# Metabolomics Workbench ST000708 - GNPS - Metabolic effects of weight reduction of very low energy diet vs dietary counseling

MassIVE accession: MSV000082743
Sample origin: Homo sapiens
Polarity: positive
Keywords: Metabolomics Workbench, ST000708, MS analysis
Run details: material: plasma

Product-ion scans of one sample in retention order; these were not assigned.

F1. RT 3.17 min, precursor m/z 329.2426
329.245[100],98.985[56],174.992[25],253.002[22],250.999[14],176.990[11],270.136[5],80.976[2],307.164[1],270.155[1]

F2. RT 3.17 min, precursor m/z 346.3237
328.291[100],329.003[30],254.255[16],98.987[15],174.992[11],251.000[9],57.074[6],253.250[6],95.087[6],252.996[6]

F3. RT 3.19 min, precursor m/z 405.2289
405.226[100],323.227[23],95.084[5],323.240[4],173.132[4],341.265[3],322.217[3],179.172[3],388.368[2],345.209[2]

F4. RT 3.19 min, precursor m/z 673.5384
329.243[100],673.539[72],613.507[21],367.274[14],389.263[6],613.411[5],631.513[3],367.301[3],329.282[3],501.315[2]

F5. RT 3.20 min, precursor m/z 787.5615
443.266[100],787.562[96],727.545[36],309.211[23],383.245[9],635.491[8],653.503[7],667.532[6],401.258[5]

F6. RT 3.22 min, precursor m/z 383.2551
323.227[100],383.258[72],341.230[6],309.216[4],365.294[2]

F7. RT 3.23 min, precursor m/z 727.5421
667.516[100],309.211[16],443.269[15],727.548[11],383.247[4]

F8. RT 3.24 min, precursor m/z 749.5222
689.501[100],749.520[93],465.251[40],615.462[19],629.477[10],391.209[9],405.226[7],405.407[5],732.390[4],437.289[3]

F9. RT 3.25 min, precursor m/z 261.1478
98.975[100],159.036[30],141.003[28],160.036[23],140.001[22],99.977[20],158.999[14],201.031[13],201.060[12],141.037[12]

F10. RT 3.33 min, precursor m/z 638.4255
638.419[100],582.270[61],582.289[43],353.191[41],354.196[38],526.218[18],602.489[15],582.300[14],525.217[14],578.192[11]

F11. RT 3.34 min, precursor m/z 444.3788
444.381[100],59.064[31],427.390[21],409.363[14],315.187[13],324.225[12],324.238[9],427.332[8],310.202[6],185.123[5]

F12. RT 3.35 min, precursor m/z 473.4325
413.274[100],88.113[59],473.432[50],353.240[13],390.189[11],313.273[4],353.224[3]

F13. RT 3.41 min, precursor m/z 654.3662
637.339[100],654.363[18],581.281[11],353.189[5]

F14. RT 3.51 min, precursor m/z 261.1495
98.977[100],141.010[56],140.001[40],159.032[34],160.039[32],159.997[29],201.063[28],99.977[27],200.998[14],141.035[13]

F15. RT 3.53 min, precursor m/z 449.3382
449.340[100],59.063[45],431.360[9],279.238[7],408.252[3],403.361[3],348.157[2]

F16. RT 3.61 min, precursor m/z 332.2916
332.290[100],149.058[12],315.143[11],92.058[7],98.986[7],223.062[5],271.944[5],241.184[5],100.043[5],91.053[4]

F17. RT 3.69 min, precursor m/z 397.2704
285.172[100],323.231[96],337.245[60],365.300[14],173.043[12],256.956[8],337.217[5]

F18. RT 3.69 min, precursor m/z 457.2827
323.225[100],457.283[90],397.289[14],397.261[8],341.239[5],401.229[4],337.236[2],285.171[2],379.249[2]

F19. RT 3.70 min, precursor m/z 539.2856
479.267[100],539.286[39],405.232[26],213.006[7],381.304[6],419.253[3],449.214[2],449.253[2]

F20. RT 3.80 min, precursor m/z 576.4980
576.490[100],559.472[92],279.231[33],541.461[14],523.456[7],375.327[3],559.387[2],151.147[2]

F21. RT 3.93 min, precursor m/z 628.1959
371.101[100],355.069[90],628.191[61],445.120[31],223.062[26],281.048[19],267.000[19],429.085[15],341.016[15],297.083[8]

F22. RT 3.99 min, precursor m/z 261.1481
98.976[100],160.035[32],99.979[28],140.001[26],159.032[24],201.059[20],159.997[17],158.997[17],140.961[14],141.006[11]

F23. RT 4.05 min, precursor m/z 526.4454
526.448[100],88.112[45],473.448[14],509.454[13],509.407[9],491.449[9],413.268[9],473.423[7],341.013[6],195.180[6]

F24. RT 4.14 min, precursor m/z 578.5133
561.488[100],578.510[61],543.477[30],525.467[11],449.363[4],280.237[4],279.230[3],293.241[2],479.377[2],417.337[2]

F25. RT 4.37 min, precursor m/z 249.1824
249.184[100],193.121[91],207.121[29],190.135[28],166.132[26],117.077[11],207.145[11],101.070[10],165.060[9],147.116[9]

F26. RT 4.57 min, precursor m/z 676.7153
338.341[100],339.346[99],322.320[12],321.318[10],338.371[8],184.074[6],304.303[5],304.319[4],322.344[4],303.305[3]

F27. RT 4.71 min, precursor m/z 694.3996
694.396[100],621.309[27],579.527[16],74.098[7],565.236[3],184.070[2],453.132[2],509.174[1],509.212[1],692.218[1]

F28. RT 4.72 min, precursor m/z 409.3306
409.334[100],149.024[56],392.290[50],165.092[23],150.025[18],177.089[14],151.077[13],163.079[13],392.311[12],57.074[9]

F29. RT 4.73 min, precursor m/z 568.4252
568.427[100],476.367[11],525.404[7],512.180[5],282.116[5],145.103[4],186.098[3],550.404[2],133.105[1]

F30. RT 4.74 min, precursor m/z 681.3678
621.309[100],509.184[31],565.248[28],453.122[9],335.177[7],681.372[5],279.113[5],271.205[4],223.051[4]
